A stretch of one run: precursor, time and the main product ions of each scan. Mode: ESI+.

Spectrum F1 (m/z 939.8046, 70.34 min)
#m/z, интенсивность
478.7600, 4
615.8397, 6
785.1178, 7
827.0333, 8
827.9679, 4
850.2037, 4
852.1503, 5
855.1173, 4
865.2351, 4
879.1187, 6
880.0045, 6
881.2777, 8
882.2020, 10
883.9576, 19
894.2327, 8
895.3180, 4
904.2690, 12
907.3661, 4
908.2043, 5
921.2302, 43
922.1862, 100
923.1206, 14

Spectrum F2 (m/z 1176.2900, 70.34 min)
#m/z, интенсивность
580.6391, 51
581.6418, 96
582.6453, 48
594.6545, 50
595.6578, 100
596.6609, 52

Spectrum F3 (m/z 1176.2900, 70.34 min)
#m/z, интенсивность
580.8717, 51
581.8616, 95
582.8234, 44
594.8555, 45
595.8638, 100
596.8348, 49

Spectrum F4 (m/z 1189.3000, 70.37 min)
#m/z, интенсивность
296.3307, 4
352.3947, 5
580.6385, 96
581.6416, 91
582.6428, 8
594.6541, 97
595.6577, 100
607.6619, 5
608.6686, 96
609.6727, 92

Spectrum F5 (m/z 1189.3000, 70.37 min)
#m/z, интенсивность
580.8871, 86
581.8768, 90
582.8944, 7
594.9064, 86
595.9023, 89
607.9276, 7
608.9172, 94
609.9008, 100
610.7881, 3

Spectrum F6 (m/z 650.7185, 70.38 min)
#m/z, интенсивность
301.3045, 4
352.6561, 7
594.7380, 4
618.9055, 3
632.8499, 52
633.8918, 100

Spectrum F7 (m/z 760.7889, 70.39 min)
#m/z, интенсивность
184.1608, 56
184.8546, 5
504.5713, 4
701.1553, 3
702.9691, 7
705.0850, 12
725.1418, 5
726.0658, 13
729.0225, 5
733.1609, 3
742.1631, 3
743.0598, 66
744.0109, 100
744.9603, 3

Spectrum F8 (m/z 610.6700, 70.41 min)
#m/z, интенсивность
352.6901, 10
353.6998, 13
592.0530, 100
592.9736, 7

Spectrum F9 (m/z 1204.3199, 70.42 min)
#m/z, интенсивность
594.6542, 52
595.6578, 100
596.6606, 50
608.6689, 47
609.6730, 96
610.6764, 48

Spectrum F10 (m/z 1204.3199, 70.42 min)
#m/z, интенсивность
594.8835, 52
595.8658, 99
596.8720, 50
608.9110, 57
609.8745, 100
610.8546, 52

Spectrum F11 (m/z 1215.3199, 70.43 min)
#m/z, интенсивность
606.9144, 99
607.8951, 100
608.9097, 99
609.9120, 100
610.8523, 4

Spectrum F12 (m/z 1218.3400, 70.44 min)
#m/z, интенсивность
608.6691, 32
609.6725, 100
610.6760, 98
611.6791, 38

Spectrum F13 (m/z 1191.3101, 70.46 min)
#m/z, интенсивность
580.6373, 33
581.6409, 100
582.6439, 95
583.6470, 30
608.6681, 34
609.6722, 94
610.6759, 100
611.6788, 31

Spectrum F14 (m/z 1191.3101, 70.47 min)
#m/z, интенсивность
580.8682, 32
581.8752, 93
582.8760, 89
583.8491, 32
596.0062, 4
608.9536, 26
609.9135, 91
610.9299, 100
611.9122, 41

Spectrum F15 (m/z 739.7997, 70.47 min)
#m/z, интенсивность
132.1382, 18
608.6692, 19
609.6732, 100

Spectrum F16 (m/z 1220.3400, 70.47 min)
#m/z, интенсивность
608.6696, 14
609.6725, 68
610.6762, 100
611.6793, 69
612.6826, 17

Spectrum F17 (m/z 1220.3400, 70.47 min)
#m/z, интенсивность
608.9580, 18
609.9526, 71
610.9073, 100
611.8865, 65
612.8983, 18

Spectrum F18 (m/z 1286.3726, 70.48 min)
#m/z, интенсивность
323.3304, 100
356.3880, 5
608.6689, 59
678.7054, 25
683.5870, 4

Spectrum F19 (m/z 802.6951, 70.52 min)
#m/z, интенсивность
95.0857, 4
97.1012, 4
109.1008, 5
123.1167, 6
137.1332, 4
184.0729, 35
690.6316, 4
745.6979, 10
746.7010, 100
784.8298, 8

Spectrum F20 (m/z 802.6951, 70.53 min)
#m/z, интенсивность
545.7219, 4
546.6946, 8
574.7412, 7
607.0361, 3
608.9302, 47
661.8705, 3
743.0294, 4
744.9290, 4
745.9398, 17
746.9866, 100
757.1080, 4
770.9607, 6
784.1929, 6
785.1598, 51
786.1871, 5

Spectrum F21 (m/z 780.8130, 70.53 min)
#m/z, интенсивность
390.4256, 34
631.8953, 9
655.9677, 15
669.1791, 9
687.9821, 11
696.9036, 12
698.0762, 13
710.2047, 14
716.0847, 23
718.1909, 19
720.7875, 13
721.8573, 26
723.0248, 10
724.0641, 17
724.8761, 22
725.9543, 17
728.0260, 22
737.1171, 10
746.0767, 48
762.3461, 16
763.1083, 100
764.0754, 34

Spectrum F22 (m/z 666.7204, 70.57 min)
#m/z, интенсивность
282.0489, 8
312.2496, 9
339.6715, 11
353.6941, 15
356.6736, 21
365.6760, 7
428.7315, 6
457.8344, 18
513.6019, 6
563.6929, 7
572.2515, 9
583.7563, 10
588.6058, 7
591.9584, 10
603.9312, 24
611.2159, 6
611.9939, 26
623.8716, 13
635.8693, 9
649.1252, 32
649.8682, 100
650.7653, 23

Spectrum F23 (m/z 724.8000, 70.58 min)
#m/z, интенсивность
117.1385, 100
201.1267, 18
202.1300, 6
607.6619, 7

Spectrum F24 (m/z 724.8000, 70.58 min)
#m/z, интенсивность
153.1359, 8
173.1802, 21
201.2258, 92
202.2245, 18
364.4493, 12
480.4566, 12
607.9646, 21
609.0210, 26
669.8807, 12
689.0507, 9
689.9878, 14
706.1204, 16
707.0802, 100
708.0164, 40

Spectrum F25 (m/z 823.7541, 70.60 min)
#m/z, интенсивность
523.6469, 27
524.6566, 96
525.6318, 87
549.6539, 24
550.6738, 88
551.6489, 99
552.6165, 15
553.6566, 18
577.7046, 15
578.7178, 76
579.6992, 100
808.0222, 38

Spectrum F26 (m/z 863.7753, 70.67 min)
#m/z, интенсивность
95.0855, 25
97.9952, 21
153.0364, 24
158.7977, 22
160.9257, 23
195.8088, 22
247.9786, 25
289.2524, 41
369.7418, 22
402.1570, 22
502.0919, 22
525.4661, 36
533.4872, 23
550.5939, 35
606.6555, 56
608.6547, 32
651.5375, 23
713.4312, 23
751.6200, 31
762.5670, 24
807.6693, 100
844.9113, 84

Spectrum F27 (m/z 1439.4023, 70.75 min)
#m/z, интенсивность
551.7574, 9
757.9151, 6
767.0235, 6
810.7892, 9
814.9922, 5
833.0941, 98
834.1492, 100
838.9741, 9
841.1740, 11
845.1129, 6
854.0789, 7
865.9758, 9
871.0514, 8
879.9304, 9
881.0511, 12
1043.1294, 5
1084.5243, 10
1381.3309, 5
1383.0762, 7
1393.4728, 6
1423.1223, 8
1423.8838, 7

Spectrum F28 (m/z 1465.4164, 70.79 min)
#m/z, интенсивность
406.7261, 46
853.9712, 52
859.1272, 39
866.1536, 35
892.0830, 52
905.9783, 35
984.4087, 40
1082.3287, 33
1131.6582, 59
1182.5048, 62
1191.3551, 35
1212.1210, 52
1252.8167, 43
1271.7896, 43
1338.8054, 45
1363.1737, 64
1364.5743, 74
1371.3523, 52
1406.7195, 100
1416.0070, 31
1431.6616, 49
1448.9302, 35

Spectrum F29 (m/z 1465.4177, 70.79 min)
#m/z, интенсивность
483.3282, 30
530.7402, 26
629.1676, 36
728.7546, 42
762.9696, 61
807.9813, 25
828.1476, 37
836.2686, 24
843.3481, 34
863.0547, 49
863.9916, 23
865.7004, 24
870.1805, 28
888.1332, 23
904.8938, 75
985.4603, 38
1189.5458, 25
1318.6368, 44
1353.4885, 48
1405.7946, 100
1407.9977, 33
1447.7529, 70

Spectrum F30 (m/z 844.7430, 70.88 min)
#m/z, интенсивность
608.8779, 100
659.9013, 5
827.0685, 8

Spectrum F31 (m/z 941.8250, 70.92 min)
#m/z, интенсивность
601.7919, 3
785.4143, 3
829.3907, 4
854.1119, 3
860.8209, 3
881.4329, 4
882.2289, 8
884.2358, 10
885.4420, 5
886.1049, 36
895.5879, 5
896.3485, 4
905.3715, 6
906.3622, 10
909.2932, 3
910.2247, 4
914.3533, 3
923.2556, 50
924.1527, 100
925.1462, 37

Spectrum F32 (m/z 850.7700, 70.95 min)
#m/z, интенсивность
523.7272, 3
524.6544, 7
525.7831, 7
548.8075, 5
549.6992, 24
550.7003, 50
551.7143, 69
552.7229, 46
553.7183, 49
575.7339, 18
576.7593, 70
577.7350, 93
578.7383, 79
579.7413, 100
604.7961, 9
605.7876, 13
606.7705, 3
816.0421, 4
833.0635, 5
834.0021, 28

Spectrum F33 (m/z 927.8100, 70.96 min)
#m/z, интенсивность
575.8035, 3
576.7843, 4
601.7693, 16
602.7635, 22
603.7828, 30
604.7771, 31
605.7941, 9
606.8513, 4
627.7881, 35
628.7850, 47
629.8430, 16
630.7996, 24
655.9315, 4
656.8553, 7
892.2013, 4
893.0591, 9
909.2489, 5
910.1296, 37
911.0803, 100

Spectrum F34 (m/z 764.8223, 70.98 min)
#m/z, интенсивность
579.7905, 3
609.0054, 7
623.6878, 4
690.0107, 8
704.1477, 4
709.9131, 4
712.0670, 10
729.0109, 5
729.9918, 49
730.6838, 5
746.2540, 12
747.0424, 33
748.0217, 100
748.9543, 3

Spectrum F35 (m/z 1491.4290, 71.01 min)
#m/z, интенсивность
546.4137, 35
608.8013, 52
761.1467, 40
769.0265, 83
807.0392, 48
881.0472, 39
889.0237, 70
890.1664, 32
891.0802, 49
892.0171, 67
904.3446, 49
906.5170, 46
958.3011, 34
968.6150, 28
1024.9802, 35
1208.8130, 57
1269.3433, 34
1322.5682, 35
1337.5675, 30
1387.9027, 42
1413.9971, 30
1473.4573, 100

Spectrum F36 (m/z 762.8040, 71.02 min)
#m/z, интенсивность
95.0856, 4
113.0958, 4
123.1177, 3
184.0731, 100
185.0767, 18
186.0763, 4
203.1381, 6
744.8005, 4

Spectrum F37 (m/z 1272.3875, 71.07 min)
#m/z, интенсивность
608.8612, 52
609.8585, 43
664.9514, 92
665.9246, 100
666.5329, 4

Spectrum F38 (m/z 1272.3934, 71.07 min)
#m/z, интенсивность
352.3932, 5
356.3881, 13
608.6689, 62
664.7313, 100
711.6165, 4

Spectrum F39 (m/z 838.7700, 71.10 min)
#m/z, интенсивность
95.0856, 67
97.1011, 57
109.1014, 65
262.8725, 49
268.8932, 46
282.2453, 50
284.2562, 47
319.8201, 66
330.2764, 50
364.3533, 48
418.9898, 56
449.8154, 56
478.7725, 59
530.1158, 61
564.5140, 100
565.5109, 70
578.5314, 71
579.5251, 71
612.7476, 58
615.5614, 62
624.6935, 53
627.6595, 52

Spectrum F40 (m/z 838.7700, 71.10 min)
#m/z, интенсивность
536.7294, 6
537.7256, 26
538.7273, 68
539.7161, 62
549.7369, 4
550.7186, 13
551.7326, 20
552.7247, 23
553.7273, 25
563.7191, 19
564.7468, 74
565.7413, 100
566.7471, 12
567.7512, 16
577.7536, 12
578.7557, 43
579.7286, 54
592.8069, 10
593.7330, 12
783.0098, 6
821.1100, 15
822.0385, 26

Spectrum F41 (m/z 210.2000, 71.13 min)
#m/z, интенсивность
138.1660, 100
138.8281, 11
153.2050, 23

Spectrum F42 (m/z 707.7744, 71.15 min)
#m/z, интенсивность
184.1549, 9
300.3272, 22
578.0193, 17
583.6586, 5
595.7500, 5
605.8840, 6
607.7543, 5
608.9225, 11
619.0465, 6
619.9133, 11
622.9160, 5
623.9751, 8
647.9933, 13
651.7935, 11
660.7350, 5
662.9243, 7
663.8452, 5
671.9504, 5
673.0118, 14
688.9670, 51
689.9943, 100
690.9604, 61

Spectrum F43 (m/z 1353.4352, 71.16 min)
#m/z, интенсивность
608.9185, 15
725.9578, 17
741.9572, 9
747.0381, 100
748.8489, 9
749.9827, 11
750.8458, 17
751.9594, 22
753.9310, 11
767.8706, 40
768.8500, 19
769.9369, 9
777.9412, 8
792.8821, 13
793.9038, 23
794.9224, 9
795.9872, 8
820.9955, 7
1028.2916, 7
1294.5275, 21
1318.4430, 9
1336.5066, 28

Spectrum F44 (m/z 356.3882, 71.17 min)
#m/z, интенсивность
123.0746, 13
125.1567, 14
151.8802, 22
174.8645, 48
198.2279, 22
218.1804, 25
239.9846, 42
249.2893, 16
251.1907, 18
254.2831, 20
260.2874, 18
271.3085, 42
272.3032, 27
282.3271, 87
283.2382, 20
284.3480, 20
295.8453, 18
298.3706, 58
301.2601, 20
321.3648, 100
337.2736, 28
340.3229, 25

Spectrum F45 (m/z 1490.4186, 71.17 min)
#m/z, интенсивность
521.8536, 46
609.9304, 47
744.8721, 36
824.1990, 36
861.9956, 73
880.2654, 57
881.2725, 50
882.2885, 89
903.9338, 50
911.0995, 39
912.0443, 41
957.2701, 68
1153.5669, 46
1187.3602, 37
1399.9255, 41
1402.9863, 48
1407.6614, 50
1430.6318, 72
1454.4882, 49
1471.8563, 77
1472.6813, 100
1474.7756, 40

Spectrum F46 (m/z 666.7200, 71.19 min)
#m/z, интенсивность
92.8909, 6
179.0386, 6
184.0729, 11
230.7930, 8
271.9674, 7
333.0166, 7
339.3849, 13
352.3943, 27
353.3959, 43
356.3887, 82
357.3918, 100
358.3951, 35
608.6620, 7
647.7216, 15
648.7300, 11
654.9149, 7

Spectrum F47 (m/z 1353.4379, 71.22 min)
#m/z, интенсивность
724.9623, 20
725.8674, 24
726.8822, 24
739.9506, 22
741.0482, 27
743.0000, 27
748.9848, 16
750.8221, 83
764.9079, 16
766.9241, 71
768.0275, 49
769.0106, 100
777.8649, 17
778.8561, 34
792.9751, 68
793.9271, 45
794.9758, 42
1087.3434, 16
1253.7308, 18
1277.4038, 17
1293.4620, 42
1335.4972, 55

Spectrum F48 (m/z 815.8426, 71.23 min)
#m/z, интенсивность
184.1791, 22
533.7588, 4
561.7531, 8
608.9116, 5
609.8589, 16
756.0486, 7
758.1415, 10
759.9514, 43
772.1519, 5
780.1205, 15
784.0275, 11
798.0842, 100
799.1626, 7
800.0575, 5

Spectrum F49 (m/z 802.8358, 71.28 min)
#m/z, интенсивность
239.2971, 6
482.7932, 4
510.6968, 5
520.8312, 3
538.7929, 100
566.8241, 12
610.8588, 4
769.0337, 3
787.0167, 46
788.0090, 7

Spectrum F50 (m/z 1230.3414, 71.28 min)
#m/z, интенсивность
130.1195, 3
132.0358, 3
210.8138, 3
216.7690, 3
224.1533, 3
325.2761, 4
330.7532, 4
387.1447, 3
477.4075, 3
575.4359, 3
608.6689, 93
609.6726, 100
622.6847, 85
623.6872, 92
690.0884, 4
1050.3998, 3
1050.6085, 4
1197.7345, 5

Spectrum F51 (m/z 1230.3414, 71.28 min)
#m/z, интенсивность
608.8866, 81
609.8744, 76
622.9006, 99
623.8952, 100

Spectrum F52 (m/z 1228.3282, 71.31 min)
#m/z, интенсивность
515.7712, 7
531.7841, 8
596.8057, 13
597.7662, 6
608.9696, 93
620.9060, 100
622.9808, 7
624.6874, 18
625.7520, 53
641.6226, 8
643.6979, 6
652.7771, 14
653.7558, 29
666.8505, 15
667.7556, 37
892.0682, 6
940.4376, 7
1130.5668, 7
1168.4858, 13
1170.2825, 8
1210.5139, 54
1211.4484, 8

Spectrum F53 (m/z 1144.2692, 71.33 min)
#m/z, интенсивность
512.6907, 8
555.5157, 8
557.6508, 15
582.7560, 24
583.8130, 49
651.0330, 9
665.6800, 8
751.8365, 12
774.7921, 11
806.0759, 19
839.9232, 12
891.7932, 11
896.0614, 8
936.4263, 8
976.2877, 8
1046.2358, 8
1084.3879, 19
1086.3822, 13
1088.3702, 10
1108.4214, 8
1126.4370, 100
1127.4905, 15

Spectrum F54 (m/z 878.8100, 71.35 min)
#m/z, интенсивность
577.7058, 34
578.7344, 95
579.7006, 100
603.7582, 11
604.7502, 37
605.7391, 48
692.9559, 4
861.1685, 5
862.0427, 34

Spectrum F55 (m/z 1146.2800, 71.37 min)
#m/z, интенсивность
538.8618, 43
539.5201, 4
552.8290, 9
580.9441, 4
594.9314, 10
608.9660, 100
609.8975, 3
623.0154, 5
1014.4066, 4
1086.4387, 7
1088.5865, 6
1090.2062, 3
1128.3838, 16
1129.2433, 5

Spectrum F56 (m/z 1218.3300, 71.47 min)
#m/z, интенсивность
608.6688, 53
609.6724, 100
610.6761, 53

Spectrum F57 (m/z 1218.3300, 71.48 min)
#m/z, интенсивность
608.9337, 53
609.9109, 100
610.8645, 48
611.5822, 4

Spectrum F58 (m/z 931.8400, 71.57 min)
#m/z, интенсивность
602.8070, 3
603.8175, 21
604.7966, 38
605.8109, 56
606.8070, 27
607.8322, 4
627.8662, 4
629.8493, 15
630.8207, 63
631.7947, 100
632.8181, 79
633.8844, 7
634.8274, 4
647.8855, 8
649.8314, 6
876.2305, 7
885.2498, 3
896.2483, 5
897.1550, 14
913.3633, 16
914.1707, 46
915.1283, 98

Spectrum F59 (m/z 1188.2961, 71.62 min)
#m/z, интенсивность
296.3304, 5
580.6382, 100
581.6411, 96
608.6686, 94
609.6722, 98

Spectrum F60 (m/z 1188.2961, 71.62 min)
#m/z, интенсивность
580.8826, 100
581.8525, 90
582.4638, 3
608.8947, 94
609.8918, 95
610.4968, 6

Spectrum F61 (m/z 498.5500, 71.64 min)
#m/z, интенсивность
296.3715, 16
303.7141, 51
310.7162, 27
367.6747, 37
368.4538, 16
369.4503, 27
409.7137, 68
411.7006, 18
420.9817, 16
427.5179, 20
428.8535, 13
438.7142, 24
442.6609, 18
451.7370, 17
452.7317, 39
453.6747, 17
454.5149, 16
455.4783, 16
465.8199, 15
466.6951, 42
480.0367, 49
480.7576, 100

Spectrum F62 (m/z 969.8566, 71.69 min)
#m/z, интенсивность
630.8506, 4
650.8789, 4
667.7953, 4
668.7690, 6
852.1534, 3
908.3457, 3
909.5887, 3
910.2972, 8
912.2356, 6
913.1541, 4
914.0776, 11
923.3169, 4
924.2777, 5
934.0765, 14
935.0767, 4
938.2853, 4
951.2413, 50
952.2432, 100
953.1581, 17

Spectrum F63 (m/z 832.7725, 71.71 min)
#m/z, интенсивность
168.9122, 14
176.1853, 13
184.0731, 100
272.2949, 15
348.0324, 13
368.2132, 15
369.8911, 16
399.4144, 14
480.7056, 15
502.5013, 16
598.2429, 15
621.7219, 18
627.7761, 16
631.3301, 15
802.4387, 18
814.8807, 63

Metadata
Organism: Homo sapiens
Mass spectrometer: LTQ Orbitrap Velos
Time: 12 h
Treatment: mock infection
Material: primary human airway epithelial cells
Method: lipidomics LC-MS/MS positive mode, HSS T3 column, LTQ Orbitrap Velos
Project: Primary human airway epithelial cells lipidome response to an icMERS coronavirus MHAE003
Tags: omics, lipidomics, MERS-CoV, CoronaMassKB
